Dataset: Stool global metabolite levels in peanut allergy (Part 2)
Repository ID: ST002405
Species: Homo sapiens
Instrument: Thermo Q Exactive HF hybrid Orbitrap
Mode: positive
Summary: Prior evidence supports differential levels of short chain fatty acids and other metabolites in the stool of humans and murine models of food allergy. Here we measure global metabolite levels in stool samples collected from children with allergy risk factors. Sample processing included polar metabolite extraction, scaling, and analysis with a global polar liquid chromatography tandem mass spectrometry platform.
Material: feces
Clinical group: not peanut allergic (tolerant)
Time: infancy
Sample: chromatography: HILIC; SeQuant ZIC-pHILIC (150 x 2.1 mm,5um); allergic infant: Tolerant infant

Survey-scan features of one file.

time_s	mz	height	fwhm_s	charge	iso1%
259	287.099	2.9e5	22	-	-
259	130.087	2.1e5	7	-	-
259	237.123	2.0e5	58	-	-
259	181.097	1.9e5	16	-	-
259	240.135	1.8e5	32	-	-
259	256.074	1.8e5	16	-	-
259	146.980	1.4e5	14	-	-
259	273.143	1.4e5	51	-	-
259	298.096	1.0e5	15	-	-
261	442.318	2.6e5	47	-	-
261	174.056	2.0e5	11	-	-
261	376.767	1.9e5	16	-	-
261	281.149	1.8e5	6	-	-
261	188.129	1.8e5	24	-	-
261	142.086	1.8e5	24	-	-
261	227.129	1.7e5	17	-	-
261	359.229	1.6e5	51	-	-
261	288.190	1.6e5	23	-	-
261	259.166	1.6e5	9	-	-
261	318.201	1.6e5	12	-	-
261	116.053	1.6e5	21	-	-
261	214.107	1.5e5	6	-	-
261	238.107	1.5e5	25	-	-
261	374.253	1.2e5	21	-	-
262	100.095	4.2e5	5	-	-
262	134.082	3.0e5	17	-	-
262	206.085	3.0e5	12	-	-
262	243.135	2.3e5	29	1	15
262	196.097	2.3e5	8	-	-
262	335.209	2.0e5	39	-	-
262	154.087	2.0e5	16	-	-
262	191.103	1.6e5	19	-	-
262	100.066	1.6e5	8	-	-
262	373.276	1.5e5	7	-	-
262	263.140	1.5e5	11	-	-
262	139.018	1.5e5	15	-	-
262	230.151	1.4e5	12	-	-
262	558.307	1.4e5	17	-	-
262	579.285	1.3e5	58	-	-
262	269.149	1.3e5	5	-	-
